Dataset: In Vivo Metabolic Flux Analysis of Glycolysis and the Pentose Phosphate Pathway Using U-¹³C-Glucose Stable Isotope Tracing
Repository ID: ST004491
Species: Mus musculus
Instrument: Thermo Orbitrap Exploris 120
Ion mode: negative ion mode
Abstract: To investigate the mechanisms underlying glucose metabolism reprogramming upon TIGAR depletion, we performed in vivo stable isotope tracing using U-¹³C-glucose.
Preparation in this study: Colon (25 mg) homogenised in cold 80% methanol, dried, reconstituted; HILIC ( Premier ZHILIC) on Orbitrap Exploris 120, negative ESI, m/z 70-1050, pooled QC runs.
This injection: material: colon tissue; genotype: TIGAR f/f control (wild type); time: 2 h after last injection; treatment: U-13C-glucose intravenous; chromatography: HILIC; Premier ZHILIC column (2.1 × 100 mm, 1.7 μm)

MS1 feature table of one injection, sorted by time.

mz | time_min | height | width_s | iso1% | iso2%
431.039 | 5.76 | 1.1e6 | 2 | 20 | -
678.893 | 5.76 | 1.1e6 | 2 | 20 | 12
560.140 | 5.76 | 1.0e6 | 2 | 25 | -
117.010 | 5.76 | 7.6e5 | 5 | - | -
306.963 | 5.76 | 5.9e5 | 2 | - | -
523.999 | 5.76 | 5.8e5 | 2 | - | -
72.017 | 5.76 | 4.4e5 | 5 | - | -
231.028 | 5.76 | 3.8e5 | 2 | - | -
535.586 | 5.76 | 2.9e5 | 4 | - | -
144.960 | 5.76 | 2.8e5 | 3 | - | -
179.884 | 5.77 | 1.3e6 | 2 | - | -
429.032 | 5.77 | 1.1e6 | 3 | - | -
430.036 | 5.77 | 8.9e5 | 2 | - | -
853.052 | 5.77 | 8.3e5 | 2 | 33 | -
580.917 | 5.77 | 8.0e5 | 2 | 24 | -
579.919 | 5.77 | 4.5e5 | 3 | - | -
545.981 | 5.77 | 3.8e5 | 2 | - | -
525.947 | 5.77 | 3.4e5 | 2 | - | -
202.079 | 5.77 | 1.6e6 | 8 | 19 | -
542.961 | 5.77 | 6.2e5 | 3 | - | -
201.071 | 5.77 | 5.8e5 | 6 | - | -
541.963 | 5.77 | 5.6e5 | 3 | - | -
204.999 | 5.78 | 7.0e5 | 2 | - | -
89.024 | 5.78 | 1.6e6 | 4 | - | -
168.981 | 5.78 | 1.3e6 | 2 | - | -
563.032 | 5.78 | 1.3e6 | 2 | - | -
564.035 | 5.78 | 8.0e5 | 2 | - | -
323.029 | 5.78 | 4.9e5 | 2 | - | -
105.019 | 5.78 | 3.1e5 | 2 | - | -
198.893 | 5.79 | 1.8e6 | 4 | - | -
191.020 | 5.79 | 1.7e6 | 5 | - | -
116.983 | 5.79 | 3.6e5 | 2 | - | -
637.058 | 5.79 | 3.2e5 | 2 | - | -
560.877 | 5.79 | 2.6e5 | 1 | - | -
664.973 | 5.79 | 2.6e5 | 2 | - | -
217.854 | 5.79 | 2.3e6 | 2 | - | -
158.939 | 5.79 | 1.9e6 | 2 | - | -
179.884 | 5.79 | 1.4e6 | 1 | - | -
72.993 | 5.79 | 6.9e5 | 4 | - | -
535.037 | 5.79 | 4.2e5 | 2 | 41 | 27
116.007 | 5.80 | 1.7e6 | 4 | - | -
112.052 | 5.80 | 1.3e6 | 5 | - | -
71.014 | 5.80 | 1.7e6 | 2 | - | -
308.005 | 5.80 | 1.3e6 | 2 | 7 | -
519.041 | 5.80 | 1.1e6 | 2 | 11 | -
192.018 | 5.80 | 8.9e5 | 2 | - | -
134.047 | 5.80 | 6.1e5 | 5 | - | -
730.077 | 5.80 | 5.9e5 | 2 | 12 | -
179.056 | 5.80 | 5.7e5 | 21 | - | -
309.954 | 5.80 | 5.1e5 | 2 | - | -
120.981 | 5.80 | 4.7e5 | 2 | - | -
338.989 | 5.80 | 4.6e5 | 4 | 16 | -
452.048 | 5.80 | 4.1e5 | 2 | - | -
159.939 | 5.80 | 3.5e5 | 10 | - | -
501.031 | 5.80 | 3.2e5 | 2 | - | -
92.034 | 5.80 | 3.0e5 | 75 | - | -
617.018 | 5.80 | 2.8e5 | 2 | - | -
340.937 | 5.81 | 1.2e6 | 2 | - | -
289.995 | 5.81 | 9.7e5 | 2 | - | -
632.100 | 5.81 | 8.4e5 | 2 | 16 | -
786.995 | 5.81 | 4.3e5 | 2 | - | -
266.946 | 5.81 | 3.6e5 | 2 | - | -
265.948 | 5.81 | 3.1e5 | 2 | - | -
843.136 | 5.81 | 2.6e5 | 1 | - | -
405.982 | 5.81 | 4.3e5 | 3 | - | -
363.925 | 5.81 | 3.4e5 | 3 | - | -
364.923 | 5.81 | 3.8e5 | 3 | - | -
89.024 | 5.82 | 1.5e6 | 6 | - | -
112.052 | 5.82 | 1.4e6 | 4 | - | -
71.014 | 5.82 | 1.1e6 | 2 | - | -
170.939 | 5.82 | 7.8e5 | 4 | - | -
268.916 | 5.82 | 7.5e5 | 3 | 9 | 8
199.851 | 5.82 | 6.5e5 | 2 | - | -
409.043 | 5.82 | 3.0e5 | 3 | - | -
356.932 | 5.82 | 2.7e5 | 2 | - | -
265.043 | 5.82 | 6.4e5 | 3 | - | -
295.826 | 5.82 | 2.9e5 | 2 | - | -
294.826 | 5.83 | 2.5e6 | 2 | 30 | 13
259.022 | 5.83 | 2.2e6 | 3 | 22 | 18
262.033 | 5.83 | 7.5e5 | 3 | 27 | 21
447.818 | 5.83 | 4.4e5 | 2 | - | -
140.012 | 5.83 | 4.4e5 | 1 | - | -
276.815 | 5.83 | 3.2e5 | 4 | - | -
198.891 | 5.83 | 2.8e5 | 2 | - | -
271.926 | 5.83 | 2.7e5 | 3 | - | -
179.892 | 5.83 | 2.5e5 | 3 | - | -
356.999 | 5.83 | 2.5e5 | 2 | - | -
361.958 | 5.83 | 1.4e6 | 2 | 18 | 13
364.968 | 5.83 | 9.2e5 | 2 | 16 | -
100.934 | 5.83 | 8.3e5 | 4 | - | -
274.872 | 5.83 | 7.4e5 | 2 | - | -
316.779 | 5.83 | 6.8e5 | 2 | 35 | -
144.960 | 5.83 | 4.5e5 | 4 | 14 | -
99.926 | 5.83 | 3.6e5 | 8 | - | -
276.821 | 5.83 | 3.3e5 | 2 | - | -
563.544 | 5.83 | 3.0e5 | 12 | - | -
136.024 | 5.83 | 2.4e5 | 1 | - | -
292.837 | 5.84 | 3.4e5 | 2 | 19 | -
306.940 | 5.84 | 9.3e5 | 4 | 11 | -
232.940 | 5.84 | 8.7e5 | 8 | 24 | -
117.929 | 5.84 | 7.1e5 | 4 | - | -
184.955 | 5.84 | 4.2e5 | 3 | 20 | -
172.955 | 5.84 | 4.0e5 | 4 | - | -
115.921 | 5.84 | 3.7e5 | 8 | - | -
270.932 | 5.84 | 2.7e5 | 4 | - | -
140.965 | 5.84 | 2.5e5 | 3 | - | -
392.883 | 5.85 | 5.1e5 | 4 | - | -
228.945 | 5.85 | 4.1e5 | 5 | - | -
322.045 | 5.85 | 1.1e6 | 2 | 10 | -
255.953 | 5.85 | 3.2e5 | 5 | - | -
435.925 | 5.86 | 6.5e5 | 3 | - | -
154.966 | 5.86 | 2.6e5 | 5 | - | -
237.989 | 5.86 | 7.9e5 | 3 | - | -
191.984 | 5.86 | 5.5e5 | 2 | - | -
72.017 | 5.86 | 5.5e5 | 1 | - | -
219.978 | 5.86 | 5.1e5 | 2 | - | -
434.927 | 5.86 | 3.8e5 | 3 | - | -
129.019 | 5.86 | 3.3e5 | 5 | - | -
239.937 | 5.86 | 1.1e6 | 3 | - | -
281.031 | 5.86 | 5.6e5 | 2 | - | -
256.951 | 5.86 | 5.6e5 | 4 | - | -
87.009 | 5.86 | 5.0e5 | 4 | - | -
478.967 | 5.86 | 4.8e5 | 2 | - | -
477.970 | 5.86 | 2.7e5 | 2 | - | -
135.030 | 5.87 | 1.0e6 | 2 | - | -
117.010 | 5.87 | 5.5e5 | 2 | - | -
173.009 | 5.87 | 4.7e5 | 3 | - | -
303.013 | 5.87 | 2.9e5 | 3 | - | -
586.059 | 5.87 | 2.6e5 | 4 | - | -
116.007 | 5.87 | 1.4e6 | 3 | - | -
126.949 | 5.87 | 1.1e6 | 8 | 14 | -
72.017 | 5.87 | 8.9e5 | 1 | - | -
100.934 | 5.87 | 7.6e5 | 1 | - | -
112.012 | 5.87 | 6.2e5 | 4 | - | -
168.989 | 5.87 | 5.4e5 | 13 | - | -
73.021 | 5.87 | 2.8e5 | 2 | - | -
170.939 | 5.88 | 1.5e6 | 4 | 18 | 6
214.929 | 5.88 | 1.4e6 | 2 | 17 | 7
444.091 | 5.88 | 3.2e5 | 2 | - | -
197.895 | 5.89 | 1.0e6 | 2 | - | -
178.884 | 5.89 | 1.7e6 | 4 | - | -
134.018 | 5.89 | 1.5e6 | 2 | - | -
134.047 | 5.89 | 5.3e5 | 4 | - | -
138.971 | 5.89 | 3.9e5 | 2 | - | -
232.976 | 5.89 | 3.9e5 | 2 | - | -
135.021 | 5.90 | 6.0e5 | 1 | - | -
361.958 | 5.90 | 3.1e5 | 2 | - | -
259.022 | 5.90 | 1.4e6 | 2 | 22 | 14
358.948 | 5.90 | 1.3e6 | 2 | 20 | 13
629.135 | 5.90 | 1.1e6 | 2 | 22 | 8
262.032 | 5.90 | 3.3e5 | 2 | - | -
265.043 | 5.90 | 3.0e5 | 2 | - | -
364.968 | 5.90 | 2.9e5 | 2 | - | -
89.024 | 5.91 | 1.2e6 | 7 | - | -
388.958 | 5.91 | 1.2e6 | 2 | 24 | 19
289.033 | 5.91 | 9.9e5 | 2 | 27 | 20
272.883 | 5.91 | 9.5e5 | 8 | - | -
292.837 | 5.91 | 4.4e5 | 7 | 18 | -
276.820 | 5.91 | 4.4e5 | 7 | 30 | -
114.934 | 5.92 | 4.8e5 | 4 | - | -
135.895 | 5.92 | 3.6e5 | 3 | - | -
118.927 | 5.92 | 3.3e5 | 9 | - | -
200.851 | 5.92 | 2.6e5 | 3 | - | -
134.018 | 5.93 | 1.0e6 | 3 | - | -
296.829 | 5.93 | 2.9e5 | 5 | - | -
278.810 | 5.93 | 2.6e5 | 4 | 27 | -
296.820 | 5.94 | 1.6e6 | 4 | 25 | 3
178.885 | 5.94 | 1.2e6 | 2 | - | -
306.940 | 5.94 | 6.3e5 | 5 | - | -
302.065 | 5.94 | 4.4e5 | 2 | 8 | -
141.017 | 5.94 | 4.2e5 | 5 | - | -
200.851 | 5.94 | 3.1e5 | 5 | - | -
218.852 | 5.94 | 1.7e6 | 8 | 7 | -
199.851 | 5.94 | 1.3e6 | 8 | - | -
274.872 | 5.94 | 7.6e5 | 6 | - | -
458.915 | 5.94 | 3.2e5 | 3 | - | -
519.933 | 5.94 | 3.0e5 | 2 | 30 | -
557.889 | 5.94 | 2.8e5 | 3 | 21 | -
316.779 | 5.95 | 1.0e6 | 6 | - | -
502.920 | 5.95 | 6.2e5 | 2 | 22 | -
406.005 | 5.95 | 4.2e5 | 3 | - | -
408.012 | 5.95 | 3.4e5 | 2 | - | -
407.008 | 5.95 | 3.1e5 | 3 | - | -
218.858 | 5.95 | 4.6e5 | 8 | - | -
459.912 | 5.95 | 3.9e5 | 3 | - | -
268.916 | 5.95 | 8.9e5 | 2 | 10 | -
461.976 | 5.95 | 8.1e5 | 2 | 20 | 9
201.025 | 5.95 | 4.5e5 | 2 | - | -
99.926 | 5.95 | 4.1e5 | 11 | - | -
215.859 | 5.95 | 3.8e5 | 8 | - | -
365.061 | 5.95 | 3.8e5 | 3 | - | -
159.939 | 5.95 | 3.0e5 | 3 | 10 | -
317.779 | 5.96 | 4.3e5 | 6 | - | -
367.067 | 5.96 | 3.9e5 | 3 | 29 | -
271.926 | 5.96 | 3.2e5 | 2 | 16 | -
366.064 | 5.96 | 3.0e5 | 2 | - | -
88.040 | 5.96 | 3.0e5 | 2 | - | -
191.984 | 5.97 | 7.4e5 | 6 | - | -
130.023 | 5.97 | 6.6e5 | 1 | 12 | -
168.989 | 5.97 | 5.2e5 | 6 | - | -
111.009 | 5.98 | 1.0e6 | 1 | - | -
86.033 | 5.98 | 5.7e5 | 1 | - | -
236.971 | 5.99 | 1.6e6 | 12 | - | -
130.023 | 5.99 | 1.0e6 | 2 | - | -
86.033 | 5.99 | 8.2e5 | 2 | - | -
174.012 | 5.99 | 5.1e5 | 2 | - | -
112.012 | 5.99 | 3.2e5 | 6 | - | -
173.009 | 5.99 | 2.0e6 | 2 | - | -
111.009 | 5.99 | 1.3e6 | 6 | - | -
387.117 | 5.99 | 3.7e5 | 4 | 15 | -
131.026 | 5.99 | 3.7e5 | 2 | - | -
175.016 | 5.99 | 2.5e5 | 3 | - | -
117.929 | 6.00 | 1.3e6 | 8 | - | -
191.984 | 6.00 | 7.4e5 | 3 | - | -
114.934 | 6.01 | 7.4e5 | 3 | - | -
176.895 | 6.01 | 5.0e5 | 9 | - | -
238.870 | 6.01 | 2.8e5 | 8 | - | -
234.872 | 6.01 | 2.5e5 | 7 | - | -
237.871 | 6.01 | 2.5e5 | 9 | - | -
141.017 | 6.02 | 4.4e5 | 7 | - | -
240.871 | 6.02 | 4.0e5 | 9 | - | -
88.040 | 6.02 | 2.7e5 | 5 | - | -
117.929 | 6.02 | 1.5e6 | 1 | - | -
96.970 | 6.02 | 1.4e6 | 4 | - | -
201.025 | 6.02 | 4.8e5 | 6 | - | -
118.927 | 6.02 | 3.9e5 | 5 | - | -
191.984 | 6.04 | 7.8e5 | 31 | - | -
169.046 | 6.04 | 2.7e5 | 2 | - | -
482.063 | 6.04 | 2.8e5 | 4 | - | -
280.036 | 6.04 | 2.7e5 | 4 | - | -
134.018 | 6.04 | 1.9e6 | 4 | 6 | 13
242.080 | 6.04 | 1.9e6 | 5 | 9 | -
135.021 | 6.04 | 7.3e5 | 4 | - | -
71.014 | 6.04 | 7.3e5 | 2 | - | -
116.007 | 6.04 | 6.1e5 | 3 | - | -
89.024 | 6.05 | 1.1e6 | 16 | - | -
112.052 | 6.05 | 1.1e6 | 3 | - | -
608.212 | 6.06 | 3.9e5 | 3 | 21 | -
481.066 | 6.06 | 2.7e5 | 4 | - | -
284.982 | 6.06 | 2.6e5 | 5 | - | -
96.960 | 6.07 | 1.8e6 | 1 | - | -
111.009 | 6.08 | 1.7e6 | 2 | - | -
192.023 | 6.08 | 8.3e5 | 5 | - | -
174.937 | 6.08 | 4.1e5 | 1 | - | -
159.939 | 6.08 | 3.9e5 | 7 | - | -
112.052 | 6.09 | 1.1e6 | 2 | - | -
126.949 | 6.09 | 3.7e5 | 4 | - | -
98.956 | 6.09 | 6.9e5 | 2 | - | -
292.837 | 6.09 | 4.7e5 | 2 | 20 | -
377.994 | 6.09 | 3.6e5 | 2 | - | -
265.043 | 6.09 | 3.5e5 | 3 | - | -
232.940 | 6.09 | 3.4e5 | 4 | 26 | -
194.927 | 6.10 | 1.8e6 | 1 | - | -
259.839 | 6.10 | 1.0e6 | 1 | - | -
136.892 | 6.10 | 9.4e5 | 15 | - | -
316.779 | 6.10 | 7.8e5 | 2 | 34 | -
197.885 | 6.10 | 6.8e5 | 2 | 10 | -
179.883 | 6.10 | 5.5e5 | 1 | - | -
356.990 | 6.10 | 4.1e5 | 2 | 25 | 13
141.017 | 6.10 | 4.1e5 | 5 | - | -
276.821 | 6.10 | 3.7e5 | 3 | 28 | -
260.026 | 6.10 | 3.7e5 | 4 | - | -
213.899 | 6.10 | 3.6e5 | 2 | - | -
194.891 | 6.10 | 3.0e5 | 1 | - | -
198.881 | 6.10 | 3.0e5 | 1 | - | -
216.861 | 6.10 | 2.6e5 | 4 | 21 | -
184.955 | 6.10 | 2.5e5 | 2 | 22 | -
358.948 | 6.10 | 1.1e6 | 4 | 18 | 14
170.939 | 6.10 | 2.9e5 | 2 | - | -
262.033 | 6.11 | 3.7e5 | 3 | - | -
135.895 | 6.11 | 3.2e5 | 7 | - | -
88.040 | 6.11 | 2.8e5 | 31 | - | -
216.847 | 6.11 | 2.6e5 | 2 | - | -
134.047 | 6.11 | 6.2e5 | 11 | - | -
272.883 | 6.12 | 5.1e5 | 2 | - | -
745.972 | 6.13 | 6.1e5 | 2 | 38 | -
296.820 | 6.13 | 3.6e5 | 2 | - | -
744.974 | 6.13 | 3.0e5 | 2 | - | -
361.958 | 6.13 | 2.7e5 | 4 | - | -
588.075 | 6.14 | 1.4e6 | 2 | 41 | -
187.996 | 6.14 | 1.3e6 | 1 | - | -
280.450 | 6.14 | 1.3e6 | 5 | 21 | -
284.911 | 6.14 | 1.2e6 | 3 | - | -
621.929 | 6.14 | 9.7e5 | 5 | - | -
622.927 | 6.14 | 6.4e5 | 5 | - | -
562.407 | 6.14 | 5.8e5 | 5 | - | -
711.023 | 6.14 | 5.7e5 | 4 | - | -
203.023 | 6.14 | 5.6e5 | 1 | - | -
287.921 | 6.14 | 4.5e5 | 2 | - | -
594.095 | 6.14 | 4.1e5 | 2 | 28 | -
194.900 | 6.14 | 3.3e5 | 5 | - | -
483.937 | 6.14 | 3.1e5 | 5 | - | -
482.939 | 6.14 | 1.4e6 | 4 | - | -
114.949 | 6.14 | 1.0e6 | 2 | - | -
87.009 | 6.14 | 5.9e5 | 3 | - | -
146.046 | 6.14 | 5.8e5 | 2 | - | -
689.054 | 6.14 | 5.6e5 | 4 | 28 | -
591.085 | 6.14 | 5.3e5 | 2 | 49 | -
135.021 | 6.14 | 4.9e5 | 3 | - | -
563.406 | 6.14 | 3.9e5 | 5 | - | -
265.482 | 6.14 | 2.9e5 | 2 | - | -
499.953 | 6.14 | 2.5e5 | 2 | - | -
96.970 | 6.15 | 2.1e6 | 2 | - | -
187.996 | 6.15 | 2.1e6 | 1 | - | -
481.942 | 6.15 | 9.4e5 | 5 | - | -
427.851 | 6.15 | 9.3e5 | 4 | - | -
99.926 | 6.15 | 8.2e5 | 4 | - | -
165.040 | 6.15 | 7.5e5 | 4 | - | -
197.895 | 6.15 | 6.8e5 | 5 | 21 | -
564.910 | 6.15 | 5.7e5 | 5 | 51 | -
71.014 | 6.15 | 4.8e5 | 3 | - | -
590.082 | 6.15 | 4.4e5 | 2 | - | -
607.925 | 6.15 | 4.3e5 | 3 | 33 | -
147.030 | 6.15 | 3.2e5 | 3 | - | -
815.905 | 6.15 | 3.0e5 | 4 | 152 | -
265.984 | 6.15 | 2.7e5 | 3 | - | -
500.950 | 6.15 | 2.6e5 | 3 | - | -
262.963 | 6.15 | 2.5e5 | 2 | - | -
280.949 | 6.15 | 2.3e6 | 5 | 22 | -
534.448 | 6.15 | 1.6e6 | 3 | 41 | -
798.930 | 6.15 | 1.3e6 | 3 | 67 | -
533.948 | 6.15 | 8.8e5 | 2 | - | -
402.995 | 6.15 | 8.8e5 | 3 | 15 | -
166.975 | 6.15 | 5.8e5 | 2 | - | -
129.019 | 6.15 | 5.8e5 | 4 | - | -
798.431 | 6.15 | 5.5e5 | 3 | - | -
800.432 | 6.15 | 5.1e5 | 3 | 69 | -
179.056 | 6.15 | 4.6e5 | 54 | - | -
426.854 | 6.15 | 4.3e5 | 5 | - | -
524.962 | 6.15 | 3.9e5 | 3 | - | -
792.942 | 6.15 | 3.4e5 | 2 | 66 | -
1012.984 | 6.15 | 3.0e5 | 3 | - | -
293.180 | 6.15 | 2.9e5 | 3 | - | -
408.012 | 6.15 | 2.9e5 | 3 | - | -
85.029 | 6.15 | 2.9e5 | 4 | - | -
826.891 | 6.15 | 2.9e5 | 3 | 140 | -
126.498 | 6.15 | 2.6e5 | 2 | - | -
828.391 | 6.15 | 2.6e5 | 4 | - | -
809.417 | 6.15 | 2.6e5 | 3 | - | -
410.914 | 6.16 | 2.0e6 | 3 | 18 | 11
565.955 | 6.16 | 1.3e6 | 2 | 17 | -
781.456 | 6.16 | 1.1e6 | 2 | 58 | -
544.933 | 6.16 | 9.2e5 | 4 | - | -
528.458 | 6.16 | 8.9e5 | 3 | 32 | 22
201.071 | 6.16 | 6.6e5 | 3 | - | -
466.002 | 6.16 | 4.6e5 | 3 | 28 | -
264.980 | 6.16 | 3.9e5 | 3 | - | -
592.996 | 6.16 | 3.3e5 | 3 | 44 | -
194.030 | 6.16 | 2.8e5 | 3 | - | -
547.944 | 6.16 | 2.5e5 | 2 | 52 | -
217.003 | 6.16 | 2.1e6 | 4 | 8 | -
545.432 | 6.16 | 1.9e6 | 4 | 62 | -
202.079 | 6.16 | 1.7e6 | 4 | 18 | -
605.914 | 6.16 | 1.6e6 | 2 | 23 | -
117.929 | 6.16 | 1.4e6 | 8 | - | -
264.474 | 6.16 | 1.3e6 | 3 | 19 | -
178.884 | 6.16 | 1.1e6 | 5 | - | -
569.892 | 6.16 | 5.1e5 | 2 | 36 | -
173.009 | 6.16 | 4.9e5 | 4 | - | -
590.989 | 6.16 | 4.6e5 | 2 | 60 | -
1034.953 | 6.16 | 4.4e5 | 3 | 72 | 49
429.032 | 6.16 | 2.8e5 | 2 | - | -
339.200 | 6.16 | 2.7e5 | 2 | - | -
231.135 | 6.16 | 2.7e5 | 3 | - | -
543.944 | 6.16 | 2.6e5 | 4 | - | -
563.905 | 6.17 | 1.4e6 | 5 | - | -
265.148 | 6.17 | 1.0e6 | 3 | - | -
203.087 | 6.17 | 9.9e5 | 4 | - | -
159.939 | 6.17 | 8.6e5 | 4 | 9 | -
203.023 | 6.17 | 6.4e5 | 4 | - | -
112.012 | 6.17 | 6.1e5 | 3 | - | -
156.945 | 6.17 | 5.1e5 | 3 | - | -
809.916 | 6.17 | 4.9e5 | 4 | 96 | -
603.956 | 6.17 | 4.8e5 | 4 | 18 | -
792.441 | 6.17 | 3.8e5 | 3 | 59 | 49
623.924 | 6.17 | 3.4e5 | 5 | 23 | -
789.445 | 6.17 | 3.1e5 | 2 | - | -
519.481 | 6.17 | 3.1e5 | 3 | 54 | -
801.436 | 6.17 | 3.1e5 | 4 | 43 | -
346.056 | 6.17 | 2.9e5 | 4 | - | -
202.029 | 6.17 | 2.5e5 | 5 | - | -
184.986 | 6.17 | 2.5e6 | 1 | - | -
114.949 | 6.17 | 1.0e6 | 3 | - | -
799.932 | 6.17 | 6.1e5 | 3 | - | -
202.026 | 6.17 | 4.7e5 | 5 | - | -
565.901 | 6.17 | 2.7e5 | 4 | - | -
236.953 | 6.18 | 4.7e5 | 33 | - | -
535.947 | 6.18 | 3.5e5 | 1 | - | -
827.889 | 6.18 | 3.1e5 | 4 | - | -
304.979 | 6.18 | 5.3e5 | 8 | - | -
274.872 | 6.18 | 4.2e5 | 6 | - | -
625.935 | 6.19 | 3.4e5 | 5 | - | -
195.906 | 6.20 | 1.7e6 | 11 | - | -
218.942 | 6.20 | 3.4e5 | 8 | - | -
192.911 | 6.20 | 6.5e5 | 13 | - | -
296.820 | 6.20 | 4.4e5 | 3 | 27 | -
519.052 | 6.20 | 3.5e5 | 2 | - | -
660.883 | 6.20 | 3.2e5 | 4 | - | -
176.895 | 6.21 | 5.8e5 | 4 | - | -
200.851 | 6.21 | 3.6e5 | 4 | - | -
